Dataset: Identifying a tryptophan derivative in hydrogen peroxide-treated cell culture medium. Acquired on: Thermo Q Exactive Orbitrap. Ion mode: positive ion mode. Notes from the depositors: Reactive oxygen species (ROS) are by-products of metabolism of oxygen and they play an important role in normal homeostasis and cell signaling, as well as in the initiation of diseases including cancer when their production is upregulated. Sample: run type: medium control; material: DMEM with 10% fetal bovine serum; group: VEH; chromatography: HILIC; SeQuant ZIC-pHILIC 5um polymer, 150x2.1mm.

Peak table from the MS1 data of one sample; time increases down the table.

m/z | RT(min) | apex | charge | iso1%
744.316 | 11.79 | 5.3e4 | - | -
175.107 | 11.79 | 4.9e4 | - | -
102.092 | 11.79 | 4.8e4 | - | -
417.141 | 11.79 | 4.6e4 | - | -
416.126 | 11.79 | 4.6e4 | - | -
302.123 | 11.79 | 4.3e4 | - | -
106.109 | 11.79 | 4.1e4 | - | -
105.990 | 11.79 | 3.8e4 | - | -
128.071 | 11.79 | 2.7e4 | - | -
106.030 | 11.81 | 3.0e5 | - | -
76.028 | 11.81 | 2.1e5 | - | -
72.056 | 11.81 | 1.5e5 | - | -
278.062 | 11.81 | 1.2e5 | - | -
92.047 | 11.81 | 1.1e5 | - | -
147.076 | 11.81 | 1.0e5 | - | -
128.032 | 11.81 | 9.6e4 | - | -
81.516 | 11.81 | 8.7e4 | - | -
86.065 | 11.81 | 6.2e4 | - | -
158.128 | 11.81 | 4.6e4 | - | -
117.047 | 11.81 | 3.8e4 | - | -
276.166 | 11.81 | 3.7e4 | - | -
258.569 | 11.81 | 3.6e4 | - | -
226.195 | 11.81 | 3.5e4 | - | -
433.194 | 11.81 | 3.0e4 | - | -
107.047 | 11.84 | 2.6e5 | - | -
331.110 | 11.84 | 8.8e4 | - | -
194.084 | 11.84 | 8.4e4 | - | -
164.090 | 11.84 | 7.0e4 | - | -
140.043 | 11.84 | 6.5e4 | - | -
184.374 | 11.84 | 6.0e4 | - | -
73.040 | 11.84 | 5.5e4 | - | -
492.123 | 11.84 | 5.0e4 | - | -
436.205 | 11.84 | 4.0e4 | - | -
904.786 | 11.84 | 3.9e4 | - | -
304.247 | 11.84 | 3.6e4 | - | -
235.114 | 11.84 | 3.5e4 | - | -
279.254 | 11.84 | 3.2e4 | - | -
96.045 | 11.84 | 3.2e4 | - | -
184.015 | 11.84 | 2.9e4 | - | -
233.061 | 11.86 | 6.7e4 | - | -
338.103 | 11.86 | 5.4e4 | - | -
109.054 | 11.86 | 4.2e4 | - | -
89.528 | 11.86 | 3.8e4 | - | -
327.061 | 11.86 | 3.7e4 | - | -
122.097 | 11.86 | 3.5e4 | - | -
168.066 | 11.86 | 2.6e4 | - | -
106.069 | 11.88 | 2.4e5 | - | -
250.129 | 11.88 | 2.4e5 | - | -
245.112 | 11.88 | 1.3e5 | - | -
380.094 | 11.88 | 9.7e4 | - | -
297.034 | 11.88 | 9.0e4 | - | -
716.139 | 11.88 | 7.1e4 | - | -
252.136 | 11.88 | 6.9e4 | - | -
226.049 | 11.88 | 6.4e4 | - | -
165.126 | 11.88 | 5.7e4 | - | -
248.160 | 11.88 | 4.8e4 | - | -
249.126 | 11.88 | 4.2e4 | - | -
333.078 | 11.88 | 3.9e4 | - | -
211.092 | 11.88 | 3.8e4 | - | -
277.127 | 11.88 | 3.7e4 | - | -
290.065 | 11.88 | 3.5e4 | - | -
121.040 | 11.88 | 3.4e4 | - | -
236.149 | 11.88 | 3.4e4 | - | -
625.114 | 11.88 | 3.1e4 | - | -
253.139 | 11.90 | 2.5e5 | 1 | 20
340.027 | 11.90 | 2.3e5 | - | -
234.024 | 11.90 | 2.0e5 | - | -
204.086 | 11.90 | 1.6e5 | - | -
395.108 | 11.90 | 1.6e5 | - | -
608.088 | 11.90 | 1.4e5 | - | -
124.041 | 11.90 | 1.1e5 | - | -
610.094 | 11.90 | 1.1e5 | - | -
328.052 | 11.90 | 1.1e5 | - | -
150.014 | 11.90 | 1.1e5 | - | -
251.132 | 11.90 | 1.0e5 | - | -
609.091 | 11.90 | 9.8e4 | - | -
216.014 | 11.90 | 8.2e4 | - | -
294.205 | 11.90 | 8.1e4 | - | -
417.090 | 11.90 | 6.5e4 | - | -
184.044 | 11.90 | 5.6e4 | - | -
248.122 | 11.90 | 5.5e4 | - | -
311.084 | 11.90 | 5.4e4 | - | -
315.057 | 11.90 | 4.4e4 | - | -
172.116 | 11.90 | 4.3e4 | - | -
380.190 | 11.90 | 4.2e4 | - | -
627.120 | 11.90 | 4.1e4 | - | -
113.000 | 11.90 | 4.0e4 | - | -
195.122 | 11.90 | 4.0e4 | - | -
325.042 | 11.90 | 3.7e4 | - | -
169.045 | 11.90 | 3.5e4 | - | -
215.094 | 11.90 | 3.5e4 | - | -
327.048 | 11.90 | 3.4e4 | - | -
364.268 | 11.90 | 3.4e4 | - | -
400.243 | 11.90 | 3.3e4 | - | -
339.054 | 11.90 | 3.3e4 | - | -
630.129 | 11.90 | 3.1e4 | - | -
355.031 | 11.90 | 2.7e4 | - | -
425.044 | 11.90 | 2.5e4 | - | -
210.098 | 11.93 | 1.9e5 | - | -
628.124 | 11.93 | 1.4e5 | - | -
